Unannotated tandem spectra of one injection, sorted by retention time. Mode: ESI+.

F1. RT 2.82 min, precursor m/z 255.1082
strong (>30%): 151.0164
medium (5-30%): 105.0419 179.0503 145.0772 152.0207 93.0405 91.0239 95.0568 131.0620 125.0339

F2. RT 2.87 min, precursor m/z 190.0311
strong (>30%): 172.0187 190.0310 144.0214 116.0230
medium (5-30%): 128.0250 89.0081 173.0230 132.0208
weak (<5%): 117.0267

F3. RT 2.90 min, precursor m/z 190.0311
strong (>30%): 172.0190 190.0305 116.0226 144.0208
medium (5-30%): 128.0247 89.0087 173.0213 132.0215
weak (<5%): 131.0633 145.0232

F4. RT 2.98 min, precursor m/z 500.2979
strong (>30%): 500.2977
medium (5-30%): 482.2866 483.2907 484.3004
weak (<5%): 134.0722 456.3044 323.0797 454.2901 214.1051 188.1261

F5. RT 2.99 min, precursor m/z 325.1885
strong (>30%): 325.1884
medium (5-30%): 323.1377 119.0599 131.0606 145.0776 121.0739 133.0765 93.0403 95.0553 105.0426

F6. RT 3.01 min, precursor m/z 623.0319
strong (>30%): 540.0041 623.0318 477.9852 558.0151
medium (5-30%): 475.9898 393.9634 455.9837 415.9662 413.9695 331.9444

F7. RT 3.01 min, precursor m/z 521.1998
strong (>30%): 253.0723 357.1247 311.0818 273.0994 285.0992 137.0352 375.1366 325.0961 161.0385 345.1243

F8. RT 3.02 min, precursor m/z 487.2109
strong (>30%): 487.2117
medium (5-30%): 484.3038 485.3054 335.0849 485.2304 485.2610 159.0948 485.1980 484.2605 217.1366

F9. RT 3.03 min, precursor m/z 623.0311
strong (>30%): 623.0322 540.0038 477.9852 558.0153
medium (5-30%): 393.9641 455.9828 475.9906 413.9717 415.9676 331.9448

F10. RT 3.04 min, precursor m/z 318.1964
strong (>30%): 318.1960
medium (5-30%): 300.1850 301.1890
weak (<5%): 198.1098 216.1219 287.1767 199.1170 145.0772 107.0561 212.1269

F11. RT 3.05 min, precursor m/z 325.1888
strong (>30%): 325.1880
medium (5-30%): 145.0787 323.1356 159.0942 143.0616 135.0566 323.1731 107.0579 119.0595 157.0800

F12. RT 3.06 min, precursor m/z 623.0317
strong (>30%): 623.0314 540.0035 477.9854 558.0159
medium (5-30%): 393.9647 475.9900 455.9812 413.9703 415.9659 331.9442

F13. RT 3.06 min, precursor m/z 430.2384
strong (>30%): 216.1063 159.0438
medium (5-30%): 123.0910 217.1101 430.2386 115.0120 99.0151 102.0628 242.1227
weak (<5%): 81.0381

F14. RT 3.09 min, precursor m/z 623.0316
strong (>30%): 623.0317 540.0038 477.9862
medium (5-30%): 558.0143 475.9904 393.9633 455.9822 413.9704 541.0069 415.9668

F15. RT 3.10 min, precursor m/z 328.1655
strong (>30%): 137.0355 233.1016
medium (5-30%): 167.0854 125.0332 251.1124 149.0737 109.0379 187.0924 107.0573 127.0140

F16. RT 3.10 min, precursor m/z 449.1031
strong (>30%): 287.0436
medium (5-30%): 288.0464 303.0392
weak (<5%): 304.0424

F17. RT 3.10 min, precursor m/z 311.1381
strong (>30%): 137.0356
medium (5-30%): 233.1019 109.0373 125.0343 187.0932 149.0736 167.0861 107.0584 127.0139 81.0386

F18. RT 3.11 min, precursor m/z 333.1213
strong (>30%): 207.0823
medium (5-30%): 333.1235 173.1117 147.0938 315.1136 107.0573
weak (<5%): 183.0972 159.0942 175.1280 133.0766

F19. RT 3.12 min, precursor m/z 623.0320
strong (>30%): 623.0317 540.0034 477.9855
medium (5-30%): 558.0141 475.9902 393.9631 455.9836 413.9701 415.9670 331.9437

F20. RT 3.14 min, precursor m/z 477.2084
strong (>30%): 137.0359 151.0528 175.0553
medium (5-30%): 195.0824 189.0728 287.1160 285.1008 163.0538 255.0878 367.1449

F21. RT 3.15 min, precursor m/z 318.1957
strong (>30%): 300.1849
medium (5-30%): 301.1872 318.1952
weak (<5%): 198.1093

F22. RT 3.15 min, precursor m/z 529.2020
strong (>30%): 529.2013 383.1397
medium (5-30%): 384.1441 527.2794 527.2358
weak (<5%): 171.0959 151.0501 157.0803 387.1016 175.0920

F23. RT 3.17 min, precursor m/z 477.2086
strong (>30%): 137.0358 151.0526 175.0553
medium (5-30%): 189.0727 195.0828 163.0535 287.1154 255.0869 285.1004 161.0383

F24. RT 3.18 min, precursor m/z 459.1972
strong (>30%): 456.3043 457.3115
medium (5-30%): 137.0357 457.2299 184.0532 159.0947 147.0591 119.0596 459.1946 175.0558

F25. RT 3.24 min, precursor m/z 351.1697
strong (>30%): 351.1694 147.0940 349.1550
medium (5-30%): 133.0771 159.0949 93.0405 157.0789 171.0955 175.1279 199.1289

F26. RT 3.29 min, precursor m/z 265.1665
strong (>30%): 147.0938 145.0779 175.1279 119.0596 159.0962 187.1291 105.0424 133.0768
medium (5-30%): 161.1109 131.0612

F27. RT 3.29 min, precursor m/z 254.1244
strong (>30%): 149.0731
medium (5-30%): 131.0606 93.0408 105.0419 121.0755 91.0259 119.0591 150.0768 79.0225 107.0217

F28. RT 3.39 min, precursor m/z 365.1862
strong (>30%): 365.1837 363.1685 283.1570
medium (5-30%): 133.0772 145.0780 119.0593 121.0750 147.0941 255.1594 147.0573

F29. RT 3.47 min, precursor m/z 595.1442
strong (>30%): 147.0211 287.0430
medium (5-30%): 148.0246 291.0745 288.0471 119.0230

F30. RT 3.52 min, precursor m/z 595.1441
strong (>30%): 147.0212 287.0432
medium (5-30%): 148.0243 288.0469 119.0230

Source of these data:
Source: Trachymyrmex septentrionalis and its fungal garden
Acquired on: impact HD
Study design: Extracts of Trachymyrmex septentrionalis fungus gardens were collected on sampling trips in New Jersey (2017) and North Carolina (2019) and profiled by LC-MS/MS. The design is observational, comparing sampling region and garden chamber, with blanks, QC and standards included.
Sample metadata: material: fungus garden; extract: dichloromethane:methanol 2:1; latitude and longitude as deposited: 39.92 N, 74.52 W
Data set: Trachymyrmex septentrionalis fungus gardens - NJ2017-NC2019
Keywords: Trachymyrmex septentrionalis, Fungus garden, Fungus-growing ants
